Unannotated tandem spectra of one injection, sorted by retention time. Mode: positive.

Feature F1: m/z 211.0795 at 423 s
183.092 100
196.063 72
168.068 36
184.095 12
197.067 10
169.072 4
182.084 4

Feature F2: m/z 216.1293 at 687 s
159.068 100
160.072 11
172.076 7
173.083 5

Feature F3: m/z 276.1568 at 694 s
258.149 100
276.159 22
259.152 18
159.068 10
198.091 8
176.070 6

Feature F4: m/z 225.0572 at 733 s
207.055 100
179.060 46
208.058 14
180.064 5

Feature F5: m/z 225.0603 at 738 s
207.056 100
179.060 46
208.059 13
180.064 7

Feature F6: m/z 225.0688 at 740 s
207.055 100
179.060 44
208.058 14
225.065 5
180.064 5

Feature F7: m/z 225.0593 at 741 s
207.056 100
179.061 48
208.058 12
180.064 7
181.076 4

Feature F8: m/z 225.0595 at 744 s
207.055 100
179.060 46
208.058 12
180.063 5

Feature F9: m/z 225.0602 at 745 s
207.055 100
179.060 44
208.058 15
180.063 6

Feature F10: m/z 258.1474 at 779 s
258.149 100
198.091 41
184.075 18
159.068 11
212.107 10
199.096 9
162.055 9
172.075 8
185.083 8
174.055 7
146.060 6
186.055 6
160.075 6
158.060 6

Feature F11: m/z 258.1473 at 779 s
258.149 100
198.091 43
184.075 16
159.068 10
199.096 9
212.106 9
185.083 8
172.075 7
162.054 7
186.054 6
174.055 6
146.059 6
158.060 5
226.122 5

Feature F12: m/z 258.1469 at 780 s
258.149 100
198.091 46
184.075 15
159.067 11
212.107 9
185.083 8
172.075 8
162.055 8
199.096 7
174.054 7
186.054 6
160.075 6
146.060 5
158.060 5

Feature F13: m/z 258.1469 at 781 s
258.149 100
198.091 44
184.076 16
159.068 11
212.107 10
162.055 9
199.097 8
172.076 8
185.082 7
186.055 7
160.075 6
174.055 6
146.060 6
158.060 5

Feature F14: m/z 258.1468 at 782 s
258.149 100
198.091 47
184.076 15
159.068 11
212.107 9
199.097 9
172.076 8
162.055 8
185.083 8
160.075 6
186.055 6
146.060 5
158.060 5
174.055 5

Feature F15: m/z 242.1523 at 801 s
242.154 100
185.083 27
184.076 16
159.068 7
172.075 6
186.090 5

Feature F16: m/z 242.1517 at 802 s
242.154 100
185.083 26
184.075 15
159.067 9
186.089 6
172.075 5
168.081 1
173.082 1
160.073 1

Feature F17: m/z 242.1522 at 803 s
242.154 100
185.083 25
159.068 15
184.076 15
172.075 8
186.089 6
160.073 2
198.091 1
173.082 1

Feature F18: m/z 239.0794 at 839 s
195.092 100
239.081 26
196.095 15
180.068 12
194.084 8

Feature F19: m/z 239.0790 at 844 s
195.091 100
239.081 26
196.095 16
180.068 9
194.083 8

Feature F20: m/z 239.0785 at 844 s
195.092 100
239.082 33
196.095 15
180.068 9
194.084 5

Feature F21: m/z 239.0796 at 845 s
195.092 100
239.081 31
196.095 16
180.068 9
194.084 5

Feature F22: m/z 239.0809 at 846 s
195.092 100
239.081 27
196.095 14
180.068 9
194.084 7

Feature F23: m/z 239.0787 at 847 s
195.091 100
239.081 33
196.095 17
180.068 10
194.084 8

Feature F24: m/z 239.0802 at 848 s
195.092 100
239.081 28
196.095 13
180.068 8
194.084 8

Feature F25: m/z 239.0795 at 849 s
195.092 100
239.081 28
196.095 13
180.068 9
194.084 6

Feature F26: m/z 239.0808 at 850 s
195.092 100
239.081 28
196.095 15
180.068 8
194.083 7

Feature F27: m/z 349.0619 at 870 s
349.064 100
230.027 14
120.044 7
307.054 4

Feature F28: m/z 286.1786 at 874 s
286.180 100
159.068 11
172.075 8
162.055 8
198.091 8
158.060 7
174.055 7
175.062 6
160.075 6
184.076 6
188.070 6
202.086 5
132.044 5
144.044 4

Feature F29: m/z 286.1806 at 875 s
286.180 100
159.067 15
175.062 8
162.055 8
160.074 8
158.059 8
198.091 7
184.075 7
172.075 6
188.070 6
132.044 6
174.054 5

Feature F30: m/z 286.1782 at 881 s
286.180 100
198.091 20
184.075 9
159.067 9
185.083 9
172.076 7
162.054 5
199.096 4
174.055 4
146.060 4
186.055 4
175.062 4

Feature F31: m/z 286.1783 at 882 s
286.180 100
198.091 21
184.075 9
159.067 8
185.083 6
162.055 6
172.075 5
226.123 4
174.054 4
160.075 4
199.096 4
186.055 4
212.107 3
240.138 3

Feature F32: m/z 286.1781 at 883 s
286.181 100
198.092 20
184.076 9
159.068 8
185.083 6
162.055 5
172.076 5
174.055 5
160.075 4
226.123 4
212.107 4
186.055 3
199.097 3
240.139 3

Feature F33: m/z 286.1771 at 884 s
286.181 100
198.092 20
184.076 9
159.068 8
162.055 6
185.083 6
172.076 5
160.075 5
174.055 4
226.123 4
199.097 4
212.107 3
240.139 3
186.055 3

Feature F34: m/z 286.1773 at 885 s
286.180 100
198.091 19
159.067 10
184.075 9
162.055 6
185.083 6
172.076 6
174.055 5
160.075 4
226.122 3
199.096 3
158.060 3
212.107 3
186.055 3

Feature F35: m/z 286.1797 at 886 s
286.180 100
198.091 18
159.068 9
184.076 9
162.055 6
185.083 5
172.076 5
174.055 5
160.075 4
158.060 3
212.107 3
146.060 3
226.122 3
199.096 3

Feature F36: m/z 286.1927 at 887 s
198.091 100
159.067 55
184.075 49
162.055 38
174.055 34
172.075 32
160.075 29
185.082 24
158.059 22
212.106 20
226.122 19
199.096 17
146.060 17
175.062 17

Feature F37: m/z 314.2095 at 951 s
314.211 100
172.076 19
159.068 17
296.201 9
160.075 9
184.075 7
216.102 7
162.054 7
174.054 6
198.091 5
175.062 5
186.091 4
202.085 3
188.070 3

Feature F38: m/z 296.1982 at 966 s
296.201 100
172.075 14
159.067 12
184.075 7
185.083 6
183.068 4
197.083 4
210.092 4
211.098 4

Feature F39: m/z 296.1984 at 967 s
296.201 100
172.076 17
159.068 12
184.076 7
210.091 5
211.098 4
183.067 4
212.105 3
185.083 3

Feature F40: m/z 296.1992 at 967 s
296.201 100
172.076 15
159.068 10
184.075 7
211.097 4
183.067 4
210.091 4
160.073 3
197.083 3
185.082 2

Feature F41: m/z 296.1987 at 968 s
296.201 100
172.076 17
159.068 11
184.076 5
211.099 4
210.091 4
198.091 3
183.069 3
160.074 3
197.084 3
185.083 3

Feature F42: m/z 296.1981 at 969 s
296.200 100
172.075 14
159.067 13
184.075 5
210.090 4
185.082 3
211.100 3
197.082 3
198.090 3
183.068 3

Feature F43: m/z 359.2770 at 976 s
153.127 100
135.117 94
97.065 18
107.085 17
111.117 17
95.085 14
93.069 14
171.138 12
109.101 11
154.130 10
136.120 9
111.080 8
115.075 5

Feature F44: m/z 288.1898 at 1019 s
286.179 100
175.063 42

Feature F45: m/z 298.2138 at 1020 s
298.216 100
185.082 6
184.075 4
172.076 3
186.090 3

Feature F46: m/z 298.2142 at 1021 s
298.216 100
185.083 7
184.075 3
172.075 2
159.068 2
186.089 2

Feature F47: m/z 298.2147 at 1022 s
298.217 100
185.083 8
184.076 3
172.076 3
186.090 2
159.068 2
173.083 1
160.073 1

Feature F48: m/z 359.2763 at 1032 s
153.127 100
135.116 92
97.064 22
107.085 20
171.138 16
95.085 15
111.117 14
93.070 13
154.130 10
136.120 10
109.101 9
111.080 8
83.085 5
115.075 4

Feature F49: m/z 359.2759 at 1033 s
153.127 100
135.117 98
97.065 26
107.086 22
111.117 17
171.137 15
95.085 13
93.070 12
109.101 10
136.120 10
154.130 9
111.080 7
81.070 5
115.075 3

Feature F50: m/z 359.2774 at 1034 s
153.127 100
135.117 92
97.065 23
107.085 18
95.086 16
111.117 15
171.138 13
136.120 11
111.080 11
93.070 11
154.131 11
109.101 10
81.070 4
115.075 4

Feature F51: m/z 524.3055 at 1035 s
381.261 100
211.130 74
357.188 73
169.046 9
187.057 8
85.028 5
245.034 3
153.127 3

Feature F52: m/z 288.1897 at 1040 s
286.180 100
175.062 24

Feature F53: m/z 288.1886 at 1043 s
286.180 100
175.063 37

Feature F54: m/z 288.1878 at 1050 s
286.180 100
175.062 43

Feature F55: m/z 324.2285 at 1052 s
324.232 100
198.090 10
172.075 10
160.075 9
159.067 6
184.074 3
185.082 3
186.090 3

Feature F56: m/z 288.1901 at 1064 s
286.181 100
175.063 47
186.055 25

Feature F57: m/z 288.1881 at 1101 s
286.180 100
175.063 34
186.054 16

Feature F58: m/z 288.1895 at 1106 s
286.180 100
175.062 43
186.056 20

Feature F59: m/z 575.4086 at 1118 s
575.412 100
379.170 13
407.200 6

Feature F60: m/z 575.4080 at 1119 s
575.413 100
379.170 17
407.202 6

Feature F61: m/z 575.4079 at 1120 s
575.413 100
379.171 12

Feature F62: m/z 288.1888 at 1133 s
286.180 100
175.062 29

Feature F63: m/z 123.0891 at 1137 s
123.091 100
107.073 15
82.065 5

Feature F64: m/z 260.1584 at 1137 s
175.062 100
258.149 26

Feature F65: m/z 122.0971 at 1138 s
122.096 100
107.073 11

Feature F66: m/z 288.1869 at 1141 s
286.180 100
175.063 31

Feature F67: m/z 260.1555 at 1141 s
175.063 100
258.148 21

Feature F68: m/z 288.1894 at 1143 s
286.180 100
175.063 38
186.055 18

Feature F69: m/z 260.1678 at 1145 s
260.165 100
175.063 11
176.067 2

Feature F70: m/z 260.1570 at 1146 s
175.063 100
258.148 22

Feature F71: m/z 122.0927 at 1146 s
122.097 100
107.073 15
106.065 5

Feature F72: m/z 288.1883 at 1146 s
286.180 100
175.063 44
186.054 17

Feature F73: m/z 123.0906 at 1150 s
123.091 100
107.073 15
106.065 6

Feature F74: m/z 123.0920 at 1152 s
123.091 100
107.073 14
106.064 5

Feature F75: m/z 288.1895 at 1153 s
286.180 100
175.062 47
186.055 18

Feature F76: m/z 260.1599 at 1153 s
175.063 100
258.148 20

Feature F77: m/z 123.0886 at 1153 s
123.092 100
107.073 14
121.089 6
106.065 5

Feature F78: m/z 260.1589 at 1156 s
175.063 100

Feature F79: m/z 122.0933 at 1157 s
122.096 100
107.073 13

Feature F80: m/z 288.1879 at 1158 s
286.180 100
175.063 40

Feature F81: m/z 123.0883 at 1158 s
123.092 100
107.073 13
121.088 5

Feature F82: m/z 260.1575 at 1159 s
175.063 100
258.148 21

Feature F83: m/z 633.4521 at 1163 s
633.453 100
226.951 13
158.964 6

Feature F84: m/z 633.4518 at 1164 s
633.454 100
226.952 12
158.964 5

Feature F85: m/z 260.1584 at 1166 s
175.063 100
258.149 30

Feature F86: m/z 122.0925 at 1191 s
122.096 100
107.073 17
82.065 6
106.065 5

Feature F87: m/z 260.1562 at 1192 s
175.063 100
258.150 23

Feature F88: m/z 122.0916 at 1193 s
107.073 100
106.065 53

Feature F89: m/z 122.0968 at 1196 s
122.096 100
107.073 13

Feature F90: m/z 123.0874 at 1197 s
107.073 100
106.065 45

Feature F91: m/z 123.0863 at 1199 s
107.072 100
106.065 35
82.065 30

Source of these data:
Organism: Pseudomonas aeruginosa
MS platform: maXis
Strain: PA14
Method: positive mode MS/MS, maXis
Project: Pseudomonas aeruginosa pooled metabolite extracts
Tags: Pseudomonas aeruginosa
